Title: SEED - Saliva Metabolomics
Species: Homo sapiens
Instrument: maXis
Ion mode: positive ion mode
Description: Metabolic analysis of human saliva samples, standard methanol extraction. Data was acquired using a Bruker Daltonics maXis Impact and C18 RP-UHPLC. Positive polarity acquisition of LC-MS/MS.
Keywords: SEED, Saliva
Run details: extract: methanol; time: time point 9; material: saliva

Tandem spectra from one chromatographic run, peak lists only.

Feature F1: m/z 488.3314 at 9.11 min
133.088=5.02
144.078=12.03
488.329=100.00

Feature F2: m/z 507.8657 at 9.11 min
142.938=100.00

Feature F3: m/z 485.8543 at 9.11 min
89.061=100.00

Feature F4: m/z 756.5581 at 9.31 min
184.073=100.00
756.559=29.00

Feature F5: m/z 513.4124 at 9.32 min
142.938=18.62
240.268=1.08
422.475=1.75
513.412=100.00

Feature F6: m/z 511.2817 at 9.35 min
142.938=100.00
144.934=5.37
422.469=4.23
509.315=18.79

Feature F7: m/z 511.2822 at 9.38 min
142.938=100.00
240.267=5.34
256.259=5.92
422.472=5.59
509.315=45.21
511.287=4.82

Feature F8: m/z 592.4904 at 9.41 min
142.938=56.49
160.946=3.37
236.240=7.31
252.270=2.81
264.268=21.12
265.272=3.18
282.279=4.13
310.311=2.37
451.414=4.46
511.289=4.85
576.569=2.97
589.537=2.81
589.583=3.76
590.416=2.79
590.580=2.83
592.489=100.00

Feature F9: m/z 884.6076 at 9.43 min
184.072=0.62
264.267=0.54
884.606=100.00

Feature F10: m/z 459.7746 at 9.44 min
85.029=4.81
97.028=6.60
160.971=7.36
162.970=4.62
172.966=5.19
176.970=8.96
184.025=7.26
184.075=7.12
188.970=4.86
196.025=6.84
200.026=6.65
202.038=8.21
210.018=4.29
210.045=4.01
214.037=5.33
218.978=7.12
220.975=6.13
236.987=10.38
238.985=6.04
252.267=14.58
264.267=100.00
265.273=15.43
278.999=5.14
282.279=14.81
282.990=4.29
339.205=19.25
340.210=6.56
341.204=10.61
342.207=4.39
383.020=4.06
398.221=8.21
410.227=4.72
457.361=4.06

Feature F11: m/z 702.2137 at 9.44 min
149.044=15.99
167.056=4.42
184.073=100.00
223.063=36.08
224.063=6.52
225.042=10.17
264.272=11.57
266.997=11.64
268.997=4.29
281.051=14.50
282.048=4.07
282.280=5.18
285.009=25.51
287.013=4.71
297.082=9.00
299.061=33.06
300.061=6.62
341.021=16.98
342.019=10.17
355.068=75.73
356.071=22.71
357.070=12.34
359.027=29.13
360.027=11.86
361.026=4.45
371.098=19.43
372.098=9.51
373.094=7.25
429.088=19.02
430.088=6.49
445.119=4.13
520.500=5.25
657.510=4.13
699.512=8.62

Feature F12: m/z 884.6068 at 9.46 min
184.072=1.12
467.384=0.56
884.606=100.00

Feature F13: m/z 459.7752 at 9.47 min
97.027=5.35
99.046=4.93
107.086=4.93
127.038=13.81
135.118=9.28
137.098=4.64
160.976=5.40
173.944=6.82
176.968=9.81
178.963=6.40
192.962=4.70
198.041=5.94
200.969=5.11
202.035=5.82
206.979=4.70
212.059=4.58
218.978=6.05
224.057=4.70
252.269=11.52
264.268=100.00
265.273=30.15
282.276=8.11
339.205=18.98
341.200=16.21
410.219=4.58
457.355=7.05

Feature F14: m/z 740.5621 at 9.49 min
184.073=70.75
282.276=7.42
308.295=8.40
310.308=4.32
337.275=4.78
339.290=4.91
558.484=4.92
603.530=14.28
604.539=3.54
738.547=21.11
740.563=100.00

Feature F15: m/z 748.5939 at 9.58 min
184.073=100.00
185.075=8.26
264.269=4.99
282.278=13.09
283.282=4.01
286.275=4.33
300.292=4.90
310.310=11.41
339.291=5.16
389.303=4.05
550.517=4.95
568.530=27.03
569.533=12.96
586.537=11.39
587.544=5.98
604.541=6.64
605.546=5.49

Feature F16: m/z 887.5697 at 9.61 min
184.073=2.04
225.221=0.51
262.254=0.86
264.266=4.09
265.273=1.04
305.979=0.57
326.062=0.99
369.267=0.88
383.283=0.64
387.273=1.12
388.282=0.66
546.526=2.57
547.516=0.50
645.490=0.62
884.603=4.85
885.601=2.87
887.569=100.00

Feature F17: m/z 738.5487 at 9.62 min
184.073=2.94
484.325=0.59
558.486=0.53
738.548=100.00

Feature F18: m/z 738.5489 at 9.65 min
184.072=7.48
185.076=1.18
186.079=0.50
282.279=2.14
306.280=0.55
308.295=0.65
337.271=0.68
339.286=0.89
484.324=1.05
558.485=0.84
597.486=0.67
601.516=1.28
735.517=0.53
736.510=0.61
738.549=100.00

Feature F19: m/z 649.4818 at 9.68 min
133.103=2.36
184.072=7.17
264.264=1.90
285.237=1.82
322.308=3.53
335.219=1.88
337.235=2.65
337.274=1.94
348.246=2.31
407.253=1.84
417.273=2.05
421.266=4.88
435.282=4.40
436.296=2.44
507.442=4.30
545.444=1.78
562.442=15.89
563.460=2.23
592.499=1.94
631.467=4.05
632.455=1.90
646.460=1.94
646.539=2.96
647.168=2.48
647.358=1.61
647.484=31.96
647.572=8.02
649.478=100.00

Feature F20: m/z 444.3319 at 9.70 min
116.052=100.00
172.115=84.91
441.287=5.90
444.335=74.71

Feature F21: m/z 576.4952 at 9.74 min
123.040=1.73
264.266=2.80
282.278=2.12
291.278=3.77
305.290=1.93
502.500=5.91
561.478=15.86
562.485=6.08
573.496=42.75
574.500=25.29
576.496=100.00

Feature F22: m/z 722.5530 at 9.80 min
184.073=3.92
203.179=0.69
266.283=0.79
267.286=0.52
279.267=0.80
361.273=5.47
362.276=1.17
364.261=1.64
538.521=0.86
539.521=2.88
540.524=0.77
557.532=0.75
560.497=0.51
583.507=0.59
722.553=100.00

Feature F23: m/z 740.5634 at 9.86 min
109.101=1.79
138.054=1.52
147.066=2.60
149.045=5.25
167.056=1.87
184.072=22.83
186.080=1.63
207.030=1.64
221.084=3.82
225.044=4.40
239.095=3.74
265.255=1.47
281.050=6.30
282.276=1.59
299.061=13.54
300.058=3.78
301.057=1.65
308.291=2.29
337.271=2.21
339.287=3.65
341.019=3.96
342.021=2.18
344.975=1.58
355.068=5.64
359.027=6.77
360.024=1.52
415.036=4.17
416.035=1.90
429.088=1.58
503.100=1.43
598.525=3.31
599.520=1.77
601.517=8.00
602.522=2.27
738.550=1.63
740.563=100.00

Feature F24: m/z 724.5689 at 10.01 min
184.074=1.58
185.075=0.51
285.242=0.55
361.274=1.23
364.260=0.74
469.277=0.52
685.433=0.71
721.479=0.53
722.520=3.26
724.569=100.00

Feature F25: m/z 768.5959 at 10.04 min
184.073=19.59
310.308=1.11
311.309=0.83
588.530=0.83
711.498=0.84
766.527=1.52
766.573=1.59
768.594=100.00

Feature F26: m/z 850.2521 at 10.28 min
149.045=4.85
223.063=21.06
224.065=4.99
225.043=7.52
266.998=5.98
281.051=15.52
285.010=15.26
286.010=4.93
297.081=8.39
299.062=27.37
300.064=8.78
301.059=4.58
341.018=13.05
342.020=4.41
355.070=100.00
356.070=33.81
357.067=19.82
358.069=4.21
359.028=25.61
360.027=7.95
361.029=5.24
371.101=29.39
372.102=11.29
373.093=6.96
415.036=4.40
429.088=23.82
430.090=11.26
431.085=6.01
445.120=8.53

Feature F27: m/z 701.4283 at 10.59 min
228.148=6.73
355.069=9.30
497.277=7.85
535.437=5.04
645.367=100.00
646.367=40.84
647.376=6.79
698.565=4.25
698.649=6.73
699.524=14.87
699.645=7.78

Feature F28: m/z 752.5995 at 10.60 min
752.600=100.00

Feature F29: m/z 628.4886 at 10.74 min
75.043=5.39
223.065=5.48
355.070=5.70
356.066=4.02
560.500=100.00
561.502=36.79
562.510=7.78
625.490=4.36
626.471=9.22

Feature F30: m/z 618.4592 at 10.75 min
80.949=8.80
115.967=4.18
455.984=7.18
477.982=6.27
540.007=18.74
558.014=6.09
560.500=100.00
561.504=32.42
562.517=7.94
571.494=4.57
601.511=6.04
615.500=14.17
615.571=9.61
616.509=9.03
616.579=8.98
